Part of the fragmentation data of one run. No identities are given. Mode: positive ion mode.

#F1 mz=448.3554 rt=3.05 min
strong (>30%): 430.3311 431.3343
medium (5-30%): 128.0698
weak (<5%): 140.1069 161.1321 255.2103 273.2228 432.3378

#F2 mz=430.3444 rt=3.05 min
strong (>30%): 128.0701
medium (5-30%): 95.0859 100.0755 129.0739 133.1021 140.1059 156.1025 161.1318 173.1340 175.1452 255.2096 273.2214 412.3236 413.3246

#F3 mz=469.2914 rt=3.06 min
strong (>30%): 89.0587 133.0845 177.1117
medium (5-30%): 102.0694 131.0705 134.0911 175.0916 199.0916 221.1413 303.1435 305.1580 349.1828 393.2074 437.2306

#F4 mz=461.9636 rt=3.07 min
strong (>30%): 89.0587 133.0846
medium (5-30%): 102.0594 107.0474 115.0756 117.0917 159.1023 177.1074 188.0684 215.1749 259.1175 297.1167 317.1955 339.2241

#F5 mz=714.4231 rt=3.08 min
strong (>30%): 89.0590 133.0812 144.0765 166.0909 177.1156 221.1396 283.1798 507.2674
medium (5-30%): 175.0987 188.1031 239.1467 265.1639 523.2692 551.2984

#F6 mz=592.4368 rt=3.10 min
strong (>30%): 255.2103 345.1838 470.2641 574.4094
medium (5-30%): 93.0733 147.1189 161.1335 168.1003 173.1296 343.1644 344.1730 346.1754 471.2650 575.4108

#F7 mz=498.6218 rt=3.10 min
strong (>30%): 133.0831 177.1120 251.0788 277.0970 496.6015 496.9349
medium (5-30%): 196.0819 207.0575 233.0705 262.1267 283.1797 321.1259 375.1932 435.2190

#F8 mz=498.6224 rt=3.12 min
strong (>30%): 133.0866 163.0254 177.1116 207.0564 221.1353 251.0776 277.0998 398.3396 416.3416 496.6040
medium (5-30%): 89.0598 181.0370 188.1029 321.1231

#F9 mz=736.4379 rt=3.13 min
strong (>30%): 117.0885 133.0850 166.0894 177.1145 283.1821
medium (5-30%): 89.0563 102.0640 124.0813 239.1436 419.2275 493.1505 507.2646 622.0262 657.3794

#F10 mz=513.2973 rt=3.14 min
strong (>30%): 133.0860 177.1127 188.1025 210.1128 233.0695 251.0819 277.0954 321.1212 511.2782 511.6075
medium (5-30%): 138.0301 207.0490 218.0980 367.1452

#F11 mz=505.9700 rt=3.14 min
strong (>30%): 133.0849 177.1115
medium (5-30%): 89.0571 144.0735 188.1044 196.0858 221.1382 243.1166 251.0818 277.0920 283.1749 393.2051 435.2197 481.2604

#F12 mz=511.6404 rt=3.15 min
strong (>30%): 133.0847 144.0758 174.0729 177.1117 207.0537 251.0808 277.0964
medium (5-30%): 89.0595 147.0366 166.0899 188.1033 196.0838 218.0983 221.1392

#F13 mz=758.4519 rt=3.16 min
strong (>30%): 89.0562 133.0836 177.1113
medium (5-30%): 134.0888 166.0873 175.0945 178.1184 215.1376 221.1409 284.1798 458.1521 525.2707 746.4029 755.4159

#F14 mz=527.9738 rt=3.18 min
strong (>30%): 133.0847 177.1120 525.9518 526.2870
medium (5-30%): 89.0582 144.0748 166.0885 188.1030 196.0837 221.1367 251.0777 277.0979 283.1747 525.2936

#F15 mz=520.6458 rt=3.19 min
strong (>30%): 133.0849 177.1124 221.1373
medium (5-30%): 89.0592 144.0743 166.0919 174.0742 236.1031 251.0795 283.1755 294.1118 375.2007 400.1552 481.2639

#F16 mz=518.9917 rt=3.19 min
strong (>30%): 89.0590 133.0845 177.1112
medium (5-30%): 144.0766 166.0924 174.0742 188.1029 221.1403 277.0957 283.1747 393.2105 435.2156 479.2454 481.2653

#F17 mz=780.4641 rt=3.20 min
strong (>30%): 133.0846 166.0924 177.1102
medium (5-30%): 89.0582 178.1152 188.1023 207.0648 209.0729 221.1378 771.4263 777.4131 777.4592 777.9474 778.4403

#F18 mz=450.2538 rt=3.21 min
strong (>30%): 325.1552 430.3340 431.3365
medium (5-30%): 128.0702 156.1002 161.1359 255.2102 273.2235 310.1306 326.1542 432.3369
weak (<5%): 250.1078 256.2173 265.1329

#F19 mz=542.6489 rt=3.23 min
strong (>30%): 133.0843 177.1122 540.6263 540.9602
medium (5-30%): 89.0594 144.0758 166.0914 188.1014 207.0548 221.1376 240.1106 251.0816 277.0947 283.1769

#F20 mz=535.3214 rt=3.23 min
strong (>30%): 89.0568 133.0839 177.1116 221.1379
medium (5-30%): 144.0760 166.0885 188.1008 199.0934 210.1149 283.1734 393.2119 463.2521 481.2643 525.2866

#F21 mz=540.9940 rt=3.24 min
strong (>30%): 89.0583 133.0859 177.1114 188.1028
medium (5-30%): 144.0750 160.0430 182.0575 205.0155 221.1368 232.1291 233.0727 240.1164 251.0821 525.2910

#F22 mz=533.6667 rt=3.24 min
strong (>30%): 133.0854 177.1105 221.1354
medium (5-30%): 89.0565 144.0765 188.1074 199.0920 239.1454 277.0986 283.1761 349.1850 375.1967 481.2610 525.2815

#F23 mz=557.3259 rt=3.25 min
strong (>30%): 133.0856 166.0879 177.1125 188.1008 221.1381 277.0996 555.3048 555.6338
medium (5-30%): 89.0611 210.1194 233.0679 251.0822 283.1752 375.1963

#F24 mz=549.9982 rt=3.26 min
strong (>30%): 133.0854 177.1117 221.1371
medium (5-30%): 89.0568 144.0765 166.0871 174.0736 188.1009 210.1152 243.1204 283.1761 331.1709 463.2554 525.2877

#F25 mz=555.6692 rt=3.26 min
strong (>30%): 133.0853 144.0760 177.1115
medium (5-30%): 166.0895 188.1042 196.0872 199.0920 207.0535 210.1177 221.1379 232.1301 251.0817 254.1411 277.0944

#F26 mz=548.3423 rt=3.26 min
strong (>30%): 133.0847 177.1113 221.1368
medium (5-30%): 89.0588 144.0768 166.0899 188.1027 196.0841 199.0919 283.1743 287.1497 331.1758 375.1969 463.2538

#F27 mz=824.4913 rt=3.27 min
strong (>30%): 133.0840 177.1087
medium (5-30%): 89.0593 129.1045 144.0839 166.0769 178.1195 188.0993 243.1242 283.1698 287.1546 569.3149 821.4686 822.5029

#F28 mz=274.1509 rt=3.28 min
strong (>30%): 189.0529
medium (5-30%): 115.0542 123.0423 133.0627 134.0666 143.0497 147.0440 151.0993 152.1042 153.0226 161.0567 171.0425 172.0448 190.0572

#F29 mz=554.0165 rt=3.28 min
strong (>30%): 133.0835 177.1128 221.1381
medium (5-30%): 89.0581 144.0724 188.1058 199.0995 251.0814 277.0960 283.1650 327.1835 331.1781 393.2126 525.2897

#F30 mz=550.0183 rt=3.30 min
strong (>30%): 89.0592 133.0852 177.1122
medium (5-30%): 87.0410 102.0671 124.0809 134.0865 159.1002 178.1201 221.1343 239.1451 283.1757 299.1963
weak (<5%): 131.0711

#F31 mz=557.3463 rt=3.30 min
strong (>30%): 89.0582 133.0847 177.1116
medium (5-30%): 87.0426 102.0674 199.0907 221.1378 305.1559 349.1814 375.1964 393.2113 437.2383 481.2616 525.2835

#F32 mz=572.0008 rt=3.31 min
strong (>30%): 133.0850 177.1109 188.1034 221.1387 569.9785 570.3129
medium (5-30%): 89.0582 144.0761 166.0885 199.0940 210.1175 251.0785 525.2831 569.3103

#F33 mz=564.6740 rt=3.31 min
strong (>30%): 133.0852 177.1118
medium (5-30%): 89.0581 166.0896 188.1044 221.1357 283.1758 287.1480 315.1657 331.1752 347.1697 422.2417 481.2614 525.2874

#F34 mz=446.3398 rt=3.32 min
strong (>30%): 428.3154
medium (5-30%): 128.0689 161.1321 271.2036 429.3161 430.3274
weak (<5%): 100.0751 156.1043 207.0575 255.2151 273.2215 277.0938

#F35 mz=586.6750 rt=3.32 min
strong (>30%): 133.0847 177.1109 188.1021 221.1376 584.6522 584.9855
medium (5-30%): 144.0772 166.0912 210.1132 232.1301 251.0830 277.0914 375.1987 558.0121

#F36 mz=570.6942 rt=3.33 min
strong (>30%): 133.0848 177.1104
medium (5-30%): 89.0584 102.0678 117.0915 144.0758 146.0963 178.1167 221.1368 283.1721 349.1818 393.2083 437.2361 525.2864

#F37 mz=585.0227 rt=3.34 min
strong (>30%): 133.0840 144.0739 166.0904 177.1120 188.1011 221.1390 558.0173
medium (5-30%): 89.0583 210.1152 251.0809 277.0945 283.1750 435.2212 481.2572

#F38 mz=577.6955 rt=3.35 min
strong (>30%): 89.0580 133.0852 177.1116
medium (5-30%): 102.0659 131.0701 144.0749 161.0587 175.0988 221.1387 283.1725 287.1451 339.2254 437.2311 569.3124

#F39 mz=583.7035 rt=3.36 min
strong (>30%): 133.0851 177.1110
medium (5-30%): 89.0585 166.0897 178.1124 188.1005 199.0935 221.1394 287.1460 349.1845 393.2042 481.2643 525.2877 558.0154

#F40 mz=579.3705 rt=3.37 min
strong (>30%): 89.0580 133.0850 177.1118
medium (5-30%): 80.0532 87.0424 102.0665 146.0912 221.1425 239.1466
weak (<5%): 111.0736 117.0901 124.0806 131.0682 283.1752

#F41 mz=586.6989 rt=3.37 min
strong (>30%): 133.0850 177.1107
medium (5-30%): 89.0571 134.0906 178.1127 221.1389 239.1505 283.1776 349.1862 393.2103 437.2339 481.2622 558.0175 569.3200

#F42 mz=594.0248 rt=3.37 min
strong (>30%): 89.0577 133.0854 177.1112 283.1752
medium (5-30%): 134.0882 166.0917 178.1130 199.0958 210.1153 221.1359 239.1504 300.1859 331.1722 569.3055

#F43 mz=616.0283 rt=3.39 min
strong (>30%): 133.0846 177.1111 188.1015 614.0111
medium (5-30%): 89.0577 131.0705 144.0746 166.0891 199.0932 210.1152 221.1368 251.0808 283.1767 614.3437

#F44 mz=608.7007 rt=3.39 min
strong (>30%): 133.0852 177.1115 221.1386
medium (5-30%): 89.0591 144.0742 166.0884 178.1187 188.1026 265.1601 277.0975 283.1721 287.1429 435.2184 479.2447

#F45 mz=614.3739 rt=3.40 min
strong (>30%): 133.0846 144.0746 166.0895 177.1115 188.1046 221.1382 283.1745
medium (5-30%): 89.0564 182.0605 232.1279 239.1478 251.0833 375.1993 391.1924

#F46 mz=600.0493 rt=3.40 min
strong (>30%): 89.0581 133.0851 177.1120
medium (5-30%): 102.0654 131.0686 144.0772 283.1744 309.1892 393.2141 435.2221 437.2301 481.2585 525.2788 569.3078

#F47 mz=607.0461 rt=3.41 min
strong (>30%): 89.0579 133.0840 177.1107
medium (5-30%): 87.0423 117.0910 134.0895 144.0752 166.0889 175.0922 221.1366 283.1761 359.1886 482.2664 570.3165

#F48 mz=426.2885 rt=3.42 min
strong (>30%): 301.1920
medium (5-30%): 121.0606 122.0968 126.0897 131.0878 150.0858 180.1021 190.0840 229.1591 300.1830 301.1009 302.1919 314.2069 351.1685

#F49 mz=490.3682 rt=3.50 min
strong (>30%): 255.2110 273.2212
medium (5-30%): 135.0798 147.0802 149.0950 161.1310 256.2139 274.2257 383.2982 395.2978 412.3202 413.3214 443.3146 444.3148

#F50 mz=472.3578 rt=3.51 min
strong (>30%): 135.0796 161.1296 255.2106 273.2195 412.3188
medium (5-30%): 133.1045 147.0814 159.1150 199.1497 256.2109 274.2268 383.2973 413.3263 443.3086

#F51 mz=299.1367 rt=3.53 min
strong (>30%): 107.0483 133.0630 145.0636
medium (5-30%): 105.0691 108.0513 131.0454 132.0561 134.0667 159.0788 169.0700 217.0887 245.0955 248.0844 263.1060

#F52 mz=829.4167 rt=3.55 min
strong (>30%): 250.1556
medium (5-30%): 146.0626 250.1179 251.1521 310.1934 338.1827 356.1899
weak (<5%): 120.0789 209.0723 299.1314 312.2083 339.1873 474.1951 723.3543

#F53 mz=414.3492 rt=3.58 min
strong (>30%): 107.0474 112.0775 137.0573 147.1131 149.1299 159.1137 165.0617 209.0803 255.2072 274.2360 331.2086 337.0717 377.1076 398.3414

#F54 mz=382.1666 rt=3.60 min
strong (>30%): 182.0492 250.1116
medium (5-30%): 183.0497 194.0489 251.1136
weak (<5%): 134.0461 184.0461 195.0520

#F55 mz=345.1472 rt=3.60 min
strong (>30%): 166.0781 201.0472
medium (5-30%): 165.0701 167.0808 193.0761 202.0496 203.0439
weak (<5%): 183.0810

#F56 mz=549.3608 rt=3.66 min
strong (>30%): 299.1749 300.1822 301.1902 424.2588 425.2635 426.2740
medium (5-30%): 302.1943 427.2780
weak (<5%): 126.0927 136.1121 166.0875 180.1037 227.1531 257.1646

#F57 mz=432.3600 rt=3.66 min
strong (>30%): 273.2215 414.3370
medium (5-30%): 145.1012 147.1134 161.1317 162.1309 163.1089 255.2097 256.2156 274.2260 415.3377 416.3447
weak (<5%): 173.1318 385.3085

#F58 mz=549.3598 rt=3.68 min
strong (>30%): 299.1766 300.1840
medium (5-30%): 301.1876 424.2601 425.2670 426.2721
weak (<5%): 302.1908

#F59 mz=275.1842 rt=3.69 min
strong (>30%): 136.0759 225.1381 226.1463 227.1521 241.1689
medium (5-30%): 110.0592 197.1090 198.1110 211.1205 212.1318 213.1361 239.1554 240.1624 271.1400

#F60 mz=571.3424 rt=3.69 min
strong (>30%): 321.1555 322.1650 323.1733 446.2456 447.2486 448.2621
medium (5-30%): 148.0724 202.0830 315.1660 324.1816 402.2539 403.2605 449.2646 527.3395

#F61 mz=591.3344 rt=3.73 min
strong (>30%): 299.1390 466.2333
medium (5-30%): 300.1428 467.2366
weak (<5%): 406.2128 464.2176 468.2400

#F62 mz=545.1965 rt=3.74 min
strong (>30%): 299.1757 300.1846
medium (5-30%): 257.0458 377.1061 389.1041 424.2609 425.2761 493.9933 509.1577 510.1685 527.1712 543.3265
weak (<5%): 285.1622 378.1100

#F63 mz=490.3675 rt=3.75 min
strong (>30%): 273.2220 383.2945 412.3212 430.3326
medium (5-30%): 121.0635 161.0982 161.1326 165.0908 255.2111 274.2252 384.2995 413.3247 431.3356 472.3426

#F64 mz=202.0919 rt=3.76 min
strong (>30%): 103.0540 117.0688 145.0639 155.0605
medium (5-30%): 91.0496 115.0529 126.0478 127.0545 146.0673 156.0645
weak (<5%): 84.9605 109.0460 116.0559 131.0324

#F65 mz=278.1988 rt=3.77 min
strong (>30%): 105.0695 117.0689 178.0776 179.0852 191.0851 203.0860 204.0921 205.1008 218.1086 233.1328
medium (5-30%): 91.0536 129.0686 155.0855 192.0916

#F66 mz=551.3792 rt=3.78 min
strong (>30%): 301.1906 426.2752
medium (5-30%): 300.1828 302.1932 427.2780
weak (<5%): 126.0911 299.1750 428.2821

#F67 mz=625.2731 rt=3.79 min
strong (>30%): 622.0297 623.0319
medium (5-30%): 477.9879 540.0065
weak (<5%): 331.9534 393.9706 413.9779 415.9732 455.9877 475.9944 541.0087 558.0176

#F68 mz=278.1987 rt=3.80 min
strong (>30%): 105.0688 117.0688 178.0772 179.0840 191.0850 203.0850 204.0924 205.1008 218.1087 233.1329
medium (5-30%): 91.0523 155.0844 192.0906 193.0997

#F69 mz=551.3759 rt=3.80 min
strong (>30%): 301.1907 426.2756
medium (5-30%): 300.1835 302.1940 427.2785
weak (<5%): 126.0901 166.0864 428.2806

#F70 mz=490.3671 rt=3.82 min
strong (>30%): 273.2213 383.2945 412.3207 430.3314 431.3345
medium (5-30%): 121.0642 161.0962 161.1320 165.0909 255.2107 274.2248 384.2978 413.3233 472.3418

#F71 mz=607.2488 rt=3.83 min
strong (>30%): 315.0506
medium (5-30%): 168.1036 180.0996 293.1901 299.1398 301.1559 316.0527 317.0601 406.2157 421.2324 464.2191 465.2229 589.3038 590.3151

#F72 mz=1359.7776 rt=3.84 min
strong (>30%): 235.1320 391.2995 437.3050 453.3003 455.3164
medium (5-30%): 187.1487 201.1621 203.1777 419.2925 435.2905 438.3094 456.3208 465.3025 481.2953

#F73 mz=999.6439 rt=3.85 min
strong (>30%): 187.1492 201.1636 235.1339 391.2999 437.3053 455.3169
medium (5-30%): 191.1435 191.1795 203.1805 247.1713 435.2864 438.3092 453.3025 481.2958

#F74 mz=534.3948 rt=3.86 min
strong (>30%): 474.3583 475.3603
medium (5-30%): 121.0637 165.0904 178.1228 179.1055 281.2291 299.2376 300.2399 317.2489 427.3181 456.3483 457.3519 516.3669

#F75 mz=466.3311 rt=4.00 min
strong (>30%): 158.0790 199.1471 209.1317 213.1645 227.1430 319.2430 337.2539 412.2849
medium (5-30%): 147.1165 183.1145 225.1629 227.1796 338.2553 413.2893

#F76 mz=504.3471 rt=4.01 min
strong (>30%): 161.1311 273.2230 444.3141
medium (5-30%): 100.0386 114.0556 147.1152 173.1313 179.0710 192.1032 210.1116 255.2163 415.2803 426.3015 445.3163

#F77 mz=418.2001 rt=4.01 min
strong (>30%): 244.0960 289.1303
medium (5-30%): 130.0641 183.1153 187.1462 245.0971 251.1794 290.1317
weak (<5%): 145.0975 161.1293 187.0768 243.0887 274.1068 287.1163

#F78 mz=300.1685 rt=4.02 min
strong (>30%): 141.0695 169.0649 197.0615 215.0701
medium (5-30%): 103.0522 115.0528 123.0433 131.0471 142.0699 170.0693 187.0756 198.0673
weak (<5%): 151.0991 159.0810

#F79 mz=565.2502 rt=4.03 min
strong (>30%): 247.0770 265.0852 291.0655
medium (5-30%): 121.0611 147.0422 171.0458 219.0807 237.0868 263.0688 264.0733 266.0880 292.0684 402.1674 403.1721

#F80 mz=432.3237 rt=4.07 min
strong (>30%): 255.2098 273.2203 414.3324 415.3321
medium (5-30%): 133.0951 158.0786 161.1299 162.1272 189.1621 199.1453 229.1974 272.2117 396.3226 412.3242

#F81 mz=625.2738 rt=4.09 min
strong (>30%): 622.0291 623.0316
medium (5-30%): 325.1071 477.9880 540.0067
weak (<5%): 307.0952 351.0864 393.9707 413.9772 415.9719 455.9876 475.9946 541.0098 558.0176

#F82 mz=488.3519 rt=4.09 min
strong (>30%): 271.2060 381.2811 410.3021 428.3152 429.3205
medium (5-30%): 121.0634 161.0954 161.1314 201.1607 213.1671 272.2080 382.2771 411.3056 470.3323

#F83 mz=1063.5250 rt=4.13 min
strong (>30%): 445.2956 446.2986
medium (5-30%): 145.0468 163.0591 295.1007 325.1171 331.2283 409.2732 427.2843 607.3474
weak (<5%): 115.0388 428.2851 447.3038 608.3500

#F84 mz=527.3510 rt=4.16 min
strong (>30%): 91.0570 115.0758 119.0561 171.1176 179.0726 180.0987 191.0982 355.2260 365.2776 464.1910 473.3214 512.3343

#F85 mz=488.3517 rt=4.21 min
strong (>30%): 271.2060 381.2797 410.3063 428.3160 429.3199
medium (5-30%): 121.0636 161.0958 161.1319 165.0900 272.2107 382.2818 411.3078 470.3275
weak (<5%): 253.1957

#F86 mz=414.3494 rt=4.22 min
strong (>30%): 157.1012 253.1950 271.2051 396.3256
medium (5-30%): 131.0861 133.0990 147.0446 147.1140 159.1157 175.1131 211.1452 254.1970 397.3235 412.3223

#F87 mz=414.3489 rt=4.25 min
strong (>30%): 253.1960 271.2058 396.3261
medium (5-30%): 121.1003 124.1138 126.1258 145.0992 147.1157 157.1001 159.1158 171.1157 175.1110 254.1991 397.3292

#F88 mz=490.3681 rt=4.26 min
strong (>30%): 255.2116 273.2209 383.2935 412.3184 430.3310
medium (5-30%): 156.1003 161.1319 165.0900 271.2049 274.2249 413.3228 428.3170 431.3359 472.3456

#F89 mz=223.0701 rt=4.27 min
strong (>30%): 191.0004 207.0309 209.0113
medium (5-30%): 151.0243 169.0338 171.0122 192.0009 193.0017 197.9804 208.0314 208.9796 210.0095 211.0095 214.9848

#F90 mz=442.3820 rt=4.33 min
strong (>30%): 115.0814 133.1078 164.1044 185.1308 189.0434 211.1291 307.1222 315.1675 316.1788 339.2184 359.2473

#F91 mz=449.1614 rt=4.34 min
strong (>30%): 286.0268
medium (5-30%): 86.0595 145.1001 149.1344 211.1484 251.1687 258.0339 260.0270 285.1814 287.0320 288.0251 318.0516 363.1223 379.3009

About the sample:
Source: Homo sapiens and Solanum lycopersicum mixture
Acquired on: maXis
Preparation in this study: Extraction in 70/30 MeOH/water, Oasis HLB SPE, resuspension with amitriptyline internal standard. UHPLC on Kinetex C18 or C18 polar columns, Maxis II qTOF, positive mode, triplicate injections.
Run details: material: mixture of human serum (NIST SRM 1950), human fecal extracts and tomato seedling extract; serum percent: 25; extract: 70/30 methanol/water, SPE Oasis HLB
Project: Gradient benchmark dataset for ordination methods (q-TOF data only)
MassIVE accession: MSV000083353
